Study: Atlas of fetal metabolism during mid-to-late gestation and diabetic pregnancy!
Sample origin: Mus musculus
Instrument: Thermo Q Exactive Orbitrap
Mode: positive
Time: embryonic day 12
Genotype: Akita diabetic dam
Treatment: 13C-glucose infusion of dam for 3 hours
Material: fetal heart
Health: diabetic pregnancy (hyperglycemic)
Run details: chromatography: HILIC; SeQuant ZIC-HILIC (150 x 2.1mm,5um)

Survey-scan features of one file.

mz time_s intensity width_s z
220.1349 193 1.5e4 35 -
232.1946 193 1.2e4 26 -
150.1121 196 1.4e5 48 -
220.1285 196 6.7e4 54 -
220.1263 196 4.4e4 54 -
220.0332 196 3.6e4 13 -
143.0700 196 1.8e4 44 -
256.1749 196 1.3e4 19 -
276.1797 199 8.8e4 73 -
220.1539 199 8.2e4 48 -
220.2035 199 6.3e4 29 -
212.1762 199 5.8e4 41 -
113.0346 199 3.3e4 45 -
220.1317 199 3.1e4 57 -
178.1070 199 2.1e4 67 -
446.1937 199 1.8e4 45 -
156.0288 199 1.7e4 16 -
281.2942 202 1.5e5 54 -
453.1862 202 1.5e5 54 1
235.0797 202 8.6e4 169 -
461.2089 202 7.7e4 45 1
184.0964 202 7.6e4 60 -
269.1001 202 6.1e4 41 -
239.1747 202 5.6e4 45 -
245.1120 202 4.4e4 45 -
261.0279 202 3.4e4 54 -
268.1537 202 3.1e4 44 -
264.0810 202 3.1e4 48 -
273.1196 202 2.7e4 47 -
324.1836 202 2.1e4 48 -
268.0911 202 2.1e4 25 -
372.0763 202 2.1e4 31 -
272.1165 202 1.9e4 35 -
175.1073 202 1.9e4 83 -
191.0481 202 1.7e4 38 -
98.0232 202 1.6e4 44 -
266.1380 202 1.5e4 61 -
296.0883 202 1.4e4 47 -
479.1903 205 2.1e5 47 1
271.1130 205 5.2e4 41 -
220.1029 205 2.8e4 48 -
212.0522 205 2.8e4 60 -
220.0721 205 2.6e4 48 -
217.1793 205 1.6e4 22 -
486.1863 205 1.5e4 38 -
193.0014 205 1.4e4 44 -
234.1499 205 1.2e4 22 -
180.0440 205 1.1e4 28 -
257.1122 205 1.1e4 19 -
353.2060 205 1.1e4 22 -
220.0814 208 9.1e4 54 -
258.0730 208 8.7e4 51 -
220.1061 208 7.7e4 54 -
464.2048 208 6.3e4 92 -
220.0293 208 4.9e4 35 -
246.1137 208 4.8e4 54 -
127.0154 208 3.0e4 41 -
268.1180 208 3.0e4 41 -
268.0533 208 2.9e4 25 -
220.1438 208 2.4e4 19 -
268.1153 208 2.4e4 35 -
324.0905 208 2.2e4 41 -
390.2221 208 2.2e4 54 -
173.0917 208 1.7e4 108 -
475.1679 208 1.5e4 29 -
167.0448 208 1.5e4 35 -
323.1801 212 1.3e5 54 -
220.1508 212 6.5e4 19 -
221.1148 212 3.9e4 54 -
196.0634 212 3.5e4 41 -
182.0557 212 2.7e4 44 -
365.2057 212 2.2e4 96 -
262.1429 212 1.5e4 80 -
258.1076 215 8.5e4 44 -
147.0753 215 6.6e4 51 -
90.0554 215 4.2e4 47 -
163.0790 215 3.6e4 47 -
242.1119 215 2.9e4 51 -
182.1019 215 2.8e4 41 -
136.0660 215 2.6e4 19 -
417.3322 215 1.8e4 19 -
225.1225 215 1.6e4 70 -
164.0825 215 1.5e4 51 -
114.0550 218 1.1e5 32 -
355.1711 218 7.3e4 22 -
213.0517 218 6.1e4 35 -
136.0554 218 4.7e4 12 -
192.0861 218 4.2e4 48 -
462.1889 218 3.0e4 60 -
178.0529 218 2.2e4 47 -
168.0320 218 2.1e4 32 -
446.0686 218 1.9e4 25 -
271.0926 218 1.6e4 19 -
227.2112 218 1.3e4 44 -
137.0586 221 1.2e5 35 -
347.1483 221 6.7e4 35 -
218.1018 221 3.5e4 64 -
255.1437 221 2.7e4 45 -
236.1121 221 2.3e4 153 -
234.9816 221 2.1e4 19 -
177.0542 221 2.1e4 64 -
328.1379 221 2.0e4 41 -
246.1441 221 1.9e4 47 -
189.1481 221 1.7e4 96 -
246.0966 221 1.6e4 48 -
245.0946 221 1.2e4 25 -
434.3329 221 1.0e4 19 -
142.0859 224 9.9e4 57 -
200.1640 224 6.8e4 19 -
313.1745 224 6.2e4 294 -
300.1196 224 6.0e4 57 -
180.0861 224 5.0e4 35 -
248.1690 224 4.7e4 236 -
288.1432 224 4.3e4 63 -
136.0573 224 4.3e4 22 -
136.1037 224 4.0e4 22 -
228.2679 224 3.1e4 48 -
185.0567 224 2.3e4 38 -
280.1616 224 1.7e4 93 -
234.1694 224 1.6e4 28 -
276.1254 224 1.4e4 25 -
165.0754 224 1.4e4 34 -
210.1332 227 1.9e5 42 1
128.0705 227 6.0e4 112 -
136.0801 227 4.9e4 25 -
136.0481 227 2.6e4 32 -
236.0946 227 2.4e4 16 -
136.0393 227 2.1e4 19 -
129.0657 227 1.9e4 163 -
253.0923 227 1.6e4 25 -
198.0427 227 1.4e4 19 -
179.0910 227 1.1e4 25 -
166.0722 230 1.7e5 15 -
271.2734 230 7.9e4 32 1
115.0866 230 3.7e4 19 -
202.0138 230 3.4e4 35 -
293.2577 230 2.7e4 25 -
152.0373 230 2.1e4 35 -
253.2630 230 2.0e4 45 -
171.0760 230 2.0e4 41 -
413.1006 230 1.8e4 26 -
156.0651 230 1.4e4 57 -
213.1120 230 1.3e4 32 -
196.0964 230 1.2e4 22 -
111.0554 233 1.2e5 102 -
212.0608 233 9.7e4 38 -
166.1069 233 6.4e4 29 -
325.1528 233 3.6e4 32 -
230.1572 233 2.4e4 51 -
141.0655 233 2.3e4 67 -
136.0721 233 2.1e4 19 -
300.1736 233 2.0e4 26 -
181.0523 233 1.8e4 26 -
115.0632 233 1.7e4 22 -
182.0808 233 1.5e4 38 -
227.1748 233 1.3e4 13 -
231.1232 233 1.2e4 26 -
377.1726 237 2.0e5 23 1
114.0550 237 1.7e5 38 1
166.0622 237 1.0e5 23 -
166.0787 237 7.4e4 20 -
166.0284 237 7.3e4 26 -
210.0497 237 6.8e4 26 -
404.2166 237 4.9e4 23 -
199.1562 237 4.4e4 23 -
212.1156 237 3.7e4 35 -
385.1957 237 3.7e4 25 -
237.0862 237 3.4e4 22 -
241.2266 237 3.2e4 23 -
166.0966 237 3.0e4 98 -
447.3570 237 2.6e4 16 -
158.0960 237 2.3e4 70 -
361.1380 237 2.2e4 58 -
421.1364 237 2.2e4 23 -
166.1147 237 2.2e4 20 -
190.0858 237 2.0e4 16 -
345.1100 237 1.8e4 16 -
117.0658 237 1.8e4 48 -
223.9956 237 1.8e4 16 -
212.1484 237 1.7e4 35 -
259.0779 237 1.6e4 39 -
229.2350 237 1.6e4 38 -
264.1069 237 1.5e4 35 -
262.1922 237 1.2e4 35 -
330.2014 237 1.1e4 19 -
226.0815 240 1.0e5 32 -
294.1536 240 9.0e4 29 1
332.1690 240 6.4e4 23 1
216.1225 240 4.5e4 23 -
167.0830 240 3.8e4 23 -
270.1537 240 3.4e4 36 -
149.0594 240 3.1e4 26 -
188.0676 240 2.6e4 23 -
336.1915 240 2.4e4 89 -
198.1331 240 2.2e4 33 -
254.1225 240 2.0e4 39 -
307.1850 240 1.9e4 32 -
276.1431 240 1.6e4 38 -
113.0346 240 1.6e4 19 -
144.0805 240 1.5e4 29 -
